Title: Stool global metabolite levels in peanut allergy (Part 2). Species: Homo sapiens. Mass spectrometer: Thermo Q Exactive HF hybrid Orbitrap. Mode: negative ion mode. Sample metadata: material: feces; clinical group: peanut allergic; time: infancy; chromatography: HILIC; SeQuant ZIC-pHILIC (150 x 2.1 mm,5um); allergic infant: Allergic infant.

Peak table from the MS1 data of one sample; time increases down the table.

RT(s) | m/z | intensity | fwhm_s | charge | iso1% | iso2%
722 | 121.7850 | 5.6e4 | 14 | - | - | -
724 | 147.0927 | 1.9e5 | 13 | - | - | -
724 | 515.1730 | 1.4e5 | 17 | - | - | -
724 | 148.0442 | 8.2e4 | 8 | - | - | -
724 | 171.1388 | 6.3e4 | 15 | - | - | -
724 | 144.0272 | 6.2e4 | 13 | - | - | -
724 | 337.0236 | 6.0e4 | 8 | - | - | -
724 | 96.9762 | 5.7e4 | 9 | - | - | -
724 | 322.0776 | 5.5e4 | 11 | - | - | -
724 | 70.6968 | 4.9e4 | 9 | - | - | -
724 | 209.0119 | 4.8e4 | 10 | - | - | -
725 | 146.6069 | 2.3e5 | 10 | - | - | -
725 | 142.0502 | 2.2e5 | 11 | - | - | -
725 | 147.4532 | 2.2e5 | 14 | - | - | -
725 | 297.0980 | 1.4e5 | 13 | - | - | -
725 | 202.0351 | 1.4e5 | 12 | - | - | -
725 | 145.0500 | 1.3e5 | 15 | - | - | -
725 | 87.0441 | 1.1e5 | 24 | - | - | -
725 | 236.0773 | 1.0e5 | 16 | - | - | -
725 | 80.0107 | 7.9e4 | 58 | - | - | -
725 | 95.9792 | 7.4e4 | 25 | - | - | -
725 | 470.1510 | 5.9e4 | 11 | - | - | -
725 | 92.0206 | 5.4e4 | 47 | - | - | -
725 | 76.9689 | 5.3e4 | 13 | - | - | -
725 | 191.0192 | 5.1e4 | 10 | - | - | -
725 | 154.0613 | 4.7e4 | 10 | - | - | -
727 | 129.0186 | 3.4e5 | 14 | - | - | -
727 | 89.0085 | 2.7e5 | 10 | - | - | -
727 | 108.0414 | 9.5e4 | 13 | - | - | -
727 | 234.0616 | 6.0e4 | 9 | - | - | -
727 | 126.0163 | 5.8e4 | 9 | - | - | -
727 | 111.5070 | 4.8e4 | 8 | - | - | -
728 | 228.1713 | 3.1e5 | 17 | - | - | -
728 | 457.1197 | 1.7e5 | 17 | - | - | -
728 | 224.0230 | 1.4e5 | 10 | - | - | -
728 | 189.0511 | 1.2e5 | 13 | - | - | -
728 | 171.0058 | 1.1e5 | 14 | - | - | -
728 | 355.1246 | 1.0e5 | 17 | - | - | -
728 | 94.9628 | 6.0e4 | 9 | - | - | -
728 | 129.0548 | 5.1e4 | 9 | - | - | -
728 | 339.0931 | 4.8e4 | 13 | - | - | -
728 | 93.0003 | 4.8e4 | 13 | - | - | -
730 | 314.0549 | 9.5e4 | 12 | - | - | -
730 | 556.1515 | 7.9e4 | 8 | - | - | -
730 | 159.9920 | 5.7e4 | 9 | - | - | -
730 | 445.1314 | 5.3e4 | 5 | - | - | -
731 | 111.0078 | 1.7e5 | 10 | - | - | -
731 | 488.1704 | 1.4e5 | 13 | - | - | -
731 | 113.0235 | 1.2e5 | 12 | - | - | -
731 | 166.0536 | 1.0e5 | 24 | - | - | -
731 | 145.0500 | 1.0e5 | 9 | - | - | -
731 | 118.0502 | 8.9e4 | 7 | - | - | -
731 | 104.0533 | 8.8e4 | 10 | - | - | -
731 | 404.0870 | 7.9e4 | 10 | - | - | -
731 | 259.0877 | 6.4e4 | 10 | - | - | -
731 | 278.0877 | 5.7e4 | 10 | - | - | -
731 | 188.0173 | 5.1e4 | 12 | - | - | -
731 | 133.0861 | 5.1e4 | 5 | - | - | -
731 | 134.9603 | 5.1e4 | 14 | - | - | -
731 | 264.0726 | 4.7e4 | 26 | - | - | -
732 | 247.0933 | 2.3e5 | 19 | - | - | -
732 | 96.9687 | 1.3e5 | 5 | - | - | -
732 | 115.0758 | 9.1e4 | 7 | - | - | -
732 | 250.0933 | 6.5e4 | 8 | - | - | -
732 | 71.0126 | 6.1e4 | 20 | - | - | -
732 | 700.2785 | 6.1e4 | 8 | - | - | -
732 | 154.9978 | 5.3e4 | 10 | - | - | -
734 | 307.0667 | 1.4e5 | 14 | - | - | -
734 | 239.0770 | 1.1e5 | 17 | - | - | -
734 | 116.7185 | 9.8e4 | 5 | - | - | -
734 | 274.1520 | 9.5e4 | 14 | - | - | -
734 | 91.0276 | 9.3e4 | 11 | - | - | -
734 | 101.0599 | 9.2e4 | 10 | - | - | -
734 | 642.1564 | 7.7e4 | 12 | - | - | -
734 | 258.9370 | 6.7e4 | 11 | - | - | -
734 | 262.0929 | 6.5e4 | 14 | - | - | -
734 | 153.0289 | 5.5e4 | 4 | - | - | -
735 | 530.1723 | 2.3e5 | 22 | - | - | -
735 | 144.9750 | 2.2e5 | 9 | - | - | -
735 | 217.0826 | 2.1e5 | 14 | - | - | -
735 | 220.0822 | 1.3e5 | 16 | - | - | -
735 | 283.2644 | 8.4e4 | 24 | - | - | -
735 | 421.0656 | 7.5e4 | 12 | - | - | -
735 | 164.0711 | 6.8e4 | 7 | - | - | -
735 | 322.1140 | 6.4e4 | 5 | - | - | -
736 | 130.0865 | 1.9e5 | 6 | - | - | -
736 | 174.0877 | 1.7e5 | 7 | - | - | -
736 | 253.0565 | 9.8e4 | 19 | - | - | -
736 | 129.5071 | 9.1e4 | 17 | - | - | -
738 | 159.0656 | 2.5e5 | 49 | - | - | -
738 | 325.1139 | 1.5e5 | 14 | - | - | -
738 | 107.8850 | 1.0e5 | 15 | - | - | -
738 | 184.4905 | 5.6e4 | 13 | - | - | -
739 | 117.3193 | 3.6e5 | 16 | - | - | -
739 | 121.0286 | 1.8e5 | 11 | - | - | -
739 | 300.0489 | 1.7e5 | 23 | - | - | -
739 | 116.7420 | 1.5e5 | 15 | - | - | -
739 | 166.0141 | 1.3e5 | 14 | - | - | -
739 | 73.0396 | 1.3e5 | 12 | - | - | -
739 | 77.9472 | 6.9e4 | 14 | - | - | -
739 | 107.8880 | 6.6e4 | 14 | - | - | -
739 | 344.1277 | 5.8e4 | 10 | - | - | -
739 | 73.0174 | 5.7e4 | 11 | - | - | -
739 | 96.2319 | 4.9e4 | 16 | - | - | -
741 | 117.0032 | 2.5e5 | 16 | - | - | -
741 | 117.0334 | 2.4e5 | 12 | - | - | -
741 | 117.0322 | 2.0e5 | 16 | - | - | -
741 | 117.0368 | 2.0e5 | 15 | - | - | -
741 | 201.0014 | 1.2e5 | 5 | - | - | -
741 | 147.0556 | 1.1e5 | 17 | - | - | -
741 | 676.2300 | 7.2e4 | 22 | - | - | -
741 | 500.1627 | 6.8e4 | 8 | - | - | -
741 | 107.8864 | 5.9e4 | 15 | - | - | -
741 | 96.2300 | 5.5e4 | 14 | - | - | -
741 | 146.6397 | 5.4e4 | 15 | - | - | -
741 | 605.1931 | 5.1e4 | 14 | - | - | -
741 | 147.4200 | 5.1e4 | 16 | - | - | -
741 | 77.8348 | 4.8e4 | 19 | - | - | -
742 | 302.0563 | 2.2e5 | 11 | - | - | -
742 | 172.9760 | 1.2e5 | 11 | - | - | -
742 | 77.8464 | 5.5e4 | 11 | - | - | -
742 | 77.8119 | 5.3e4 | 17 | - | - | -
742 | 86.3687 | 5.3e4 | 12 | - | - | -
742 | 86.3698 | 5.0e4 | 15 | - | - | -
742 | 77.4084 | 4.8e4 | 12 | - | - | -
743 | 489.1459 | 3.7e5 | 22 | 1 | 31 | -
743 | 169.0112 | 3.1e5 | 13 | - | - | -
743 | 337.0228 | 3.0e5 | 15 | - | - | -
743 | 343.1243 | 2.8e5 | 31 | - | - | -
743 | 130.0865 | 2.1e5 | 10 | - | - | -
743 | 73.0170 | 1.4e5 | 14 | - | - | -
743 | 246.1456 | 1.3e5 | 17 | - | - | -
743 | 171.1384 | 1.2e5 | 20 | - | - | -
743 | 107.8796 | 9.3e4 | 12 | - | - | -
743 | 91.0389 | 6.3e4 | 25 | - | - | -
743 | 86.3648 | 5.4e4 | 11 | - | - | -
743 | 119.0339 | 5.0e4 | 16 | - | - | -
745 | 112.9849 | 3.2e5 | 9 | - | - | -
745 | 459.1357 | 2.9e5 | 13 | - | - | -
745 | 132.0294 | 2.7e5 | 6 | - | - | -
745 | 85.0284 | 2.6e5 | 13 | - | - | -
745 | 258.0383 | 2.3e5 | 13 | - | - | -
745 | 115.0755 | 1.7e5 | 14 | - | - | -
745 | 107.8889 | 6.8e4 | 8 | - | - | -
745 | 77.9489 | 5.7e4 | 18 | - | - | -
745 | 184.4945 | 5.2e4 | 15 | - | - | -
745 | 138.5757 | 5.2e4 | 10 | - | - | -
745 | 149.0360 | 5.0e4 | 16 | - | - | -
745 | 70.7019 | 5.0e4 | 12 | - | - | -
746 | 313.0929 | 2.2e5 | 14 | - | - | -
746 | 117.2957 | 1.6e5 | 15 | - | - | -
746 | 480.1837 | 1.5e5 | 8 | - | - | -
746 | 77.7778 | 4.7e4 | 16 | - | - | -
748 | 85.0285 | 1.5e5 | 16 | - | - | -
748 | 111.0190 | 9.7e4 | 23 | - | - | -
748 | 95.9792 | 8.2e4 | 51 | - | - | -
750 | 131.0705 | 1.3e5 | 19 | - | - | -
750 | 96.9687 | 1.0e5 | 10 | - | - | -
751 | 121.0287 | 1.5e5 | 17 | - | - | -
751 | 112.0394 | 7.8e4 | 50 | - | - | -
752 | 166.0142 | 9.3e4 | 12 | - | - | -
752 | 171.0404 | 7.9e4 | 12 | - | - | -
752 | 134.9603 | 5.9e4 | 13 | - | - | -
752 | 96.9756 | 5.0e4 | 6 | - | - | -
753 | 122.0238 | 1.6e5 | 17 | - | - | -
753 | 97.0284 | 1.0e5 | 20 | - | - | -
753 | 115.0392 | 8.2e4 | 31 | - | - | -
753 | 146.6070 | 8.0e4 | 11 | - | - | -
753 | 74.9926 | 7.4e4 | 12 | - | - | -
753 | 189.0508 | 7.2e4 | 11 | - | - | -
753 | 119.0339 | 6.4e4 | 7 | - | - | -
753 | 100.0394 | 5.7e4 | 7 | - | - | -
753 | 117.0542 | 5.4e4 | 23 | - | - | -
753 | 159.0291 | 5.4e4 | 9 | - | - | -
753 | 128.0346 | 5.0e4 | 9 | - | - | -
755 | 177.0398 | 2.6e5 | 18 | - | - | -
755 | 235.0456 | 2.1e5 | 16 | - | - | -
755 | 114.0553 | 8.7e4 | 8 | - | - | -
755 | 71.0127 | 8.4e4 | 17 | - | - | -
755 | 139.0007 | 6.7e4 | 6 | - | - | -
755 | 129.0548 | 5.9e4 | 13 | - | - | -
756 | 290.0880 | 1.9e5 | 11 | - | - | -
756 | 132.0295 | 1.9e5 | 6 | - | - | -
756 | 233.0775 | 1.3e5 | 25 | 1 | 7 | -
756 | 122.0241 | 1.2e5 | 17 | - | - | -
756 | 175.0606 | 1.0e5 | 12 | - | - | -
756 | 146.0455 | 8.0e4 | 6 | - | - | -
756 | 199.0188 | 6.7e4 | 13 | - | - | -
756 | 184.0610 | 5.7e4 | 42 | - | - | -
756 | 349.1331 | 5.7e4 | 30 | - | - | -
758 | 216.1350 | 8.4e4 | 12 | - | - | -
758 | 223.0455 | 6.0e4 | 19 | - | - | -
758 | 182.0089 | 5.7e4 | 13 | - | - | -
758 | 161.0826 | 4.8e4 | 18 | - | - | -
759 | 89.0385 | 3.4e5 | 8 | - | - | -
759 | 89.0085 | 3.3e5 | 8 | - | - | -
759 | 399.0463 | 1.9e5 | 15 | 1 | 14 | -
759 | 133.0135 | 8.7e4 | 7 | - | - | -
759 | 167.9966 | 5.8e4 | 11 | - | - | -
759 | 131.0341 | 5.2e4 | 8 | - | - | -
